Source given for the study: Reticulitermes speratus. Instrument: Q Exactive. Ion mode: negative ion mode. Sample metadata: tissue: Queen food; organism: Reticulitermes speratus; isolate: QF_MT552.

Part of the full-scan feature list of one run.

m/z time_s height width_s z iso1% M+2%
553.8398 2080 2.5e5 16 - - -
348.8596 2080 1.3e5 8 - - -
366.9059 2080 1.1e5 8 - - -
390.8705 2080 1.1e5 8 - - -
716.5249 2094 1.4e5 9 1 40 -
830.5931 2096 1.8e6 13 1 50 14
847.5832 2096 1.2e5 15 1 48 -
716.5247 2113 2.1e6 10 1 45 12
784.5123 2113 1.1e5 12 1 37 -
818.5934 2117 1.2e5 11 1 53 10
511.7927 2122 2.2e6 8 - - -
539.7878 2122 1.7e6 14 - - -
352.8537 2122 3.1e5 8 - - -
390.8707 2122 1.4e5 8 - - -
742.5399 2129 6.5e6 12 1 45 12
810.5283 2129 2.0e5 12 1 55 9
805.5365 2129 1.6e5 12 1 45 -
730.5410 2148 1.0e5 13 1 49 17
742.5410 2150 7.9e5 11 1 47 12
500.7852 2180 1.0e6 21 1 14 37
511.7928 2180 6.0e5 9 1 20 8
469.7816 2180 5.1e5 21 - - -
539.7879 2180 4.4e5 16 1 28 -
557.8344 2180 2.8e5 21 - - -
553.8399 2180 2.4e5 19 1 18 -
498.7889 2180 2.0e5 16 1 9 -
465.7872 2180 2.0e5 19 - - -
496.7909 2180 1.5e5 11 - - -
509.7977 2180 1.4e5 11 1 22 -
529.8030 2180 1.3e5 16 - - -
390.8708 2186 2.1e5 15 1 24 -
348.8596 2186 1.5e5 15 - - -
507.7984 2186 1.5e5 19 - - -
352.8540 2192 3.7e5 21 - - -
660.7106 2192 1.8e5 15 - - -
656.7165 2192 1.2e5 12 - - -
500.7851 2205 1.0e6 8 - - -
469.7817 2205 4.4e5 10 - - -
511.7927 2205 4.3e5 8 - - -
502.7804 2205 3.4e5 12 - - -
539.7877 2205 2.2e5 10 - - -
557.8344 2205 1.9e5 8 - - -
498.7880 2205 1.9e5 12 - - -
553.8399 2205 1.6e5 12 - - -
465.7871 2205 1.5e5 10 - - -
832.6093 2209 4.6e5 14 1 44 14
726.5462 2213 1.1e5 11 1 56 -
500.7847 2215 4.4e6 9 1 12 36
469.7810 2215 4.1e6 9 1 13 -
511.7922 2215 3.9e6 9 1 22 8
539.7875 2215 3.1e6 7 1 25 -
557.8339 2215 2.4e6 9 - - -
553.8396 2215 1.7e6 7 - - -
231.9312 2215 1.5e6 9 - - -
465.7872 2215 1.4e6 7 - - -
529.8029 2215 1.0e6 9 - - -
390.8707 2215 9.7e5 9 1 24 -
352.8538 2215 8.9e5 9 1 7 -
467.7862 2215 8.1e5 9 - - -
509.7976 2215 7.1e5 7 - - -
498.7887 2215 7.0e5 9 - - -
507.7982 2215 5.9e5 9 1 32 -
537.7927 2215 5.8e5 7 - - -
525.8086 2215 5.7e5 9 - - -
348.8595 2215 5.4e5 9 - - -
496.7908 2215 5.4e5 7 1 46 -
515.7871 2215 4.9e5 9 - - -
656.7160 2215 4.6e5 15 - - -
395.7810 2215 3.9e5 13 - - -
660.7106 2215 3.8e5 9 - - -
362.8758 2215 3.2e5 9 1 23 -
551.8446 2215 3.1e5 7 - - -
441.7866 2215 3.0e5 11 - - -
535.7934 2215 2.6e5 7 - - -
463.7921 2215 2.5e5 7 - - -
504.7792 2215 2.1e5 13 - - -
366.9058 2215 2.0e5 9 1 23 -
232.9310 2215 1.6e5 9 - - -
607.7760 2215 1.6e5 11 - - -
463.7687 2215 1.4e5 13 - - -
299.9190 2215 1.2e5 9 - - -
350.8578 2215 1.2e5 9 - - -
500.7850 2228 8.2e5 10 - - -
469.7815 2228 4.4e5 10 - - -
511.7927 2228 3.2e5 8 1 25 -
502.7803 2228 3.0e5 12 - - -
557.8345 2228 2.2e5 10 - - -
539.7879 2228 2.0e5 10 - - -
465.7870 2228 1.1e5 14 - - -
744.5564 2236 1.5e6 14 1 44 11
500.7852 2250 3.4e5 16 - - -
469.7816 2250 2.9e5 16 1 13 -
352.8540 2250 2.5e5 8 1 8 -
557.8345 2250 1.9e5 10 1 12 -
511.7929 2250 1.7e5 6 - - -
348.8596 2250 1.3e5 6 - - -
500.7851 2308 8.2e6 7 1 12 33
511.7927 2308 4.9e6 7 1 22 -
539.7878 2308 4.1e6 7 1 20 -
469.7816 2308 3.9e6 7 1 14 -
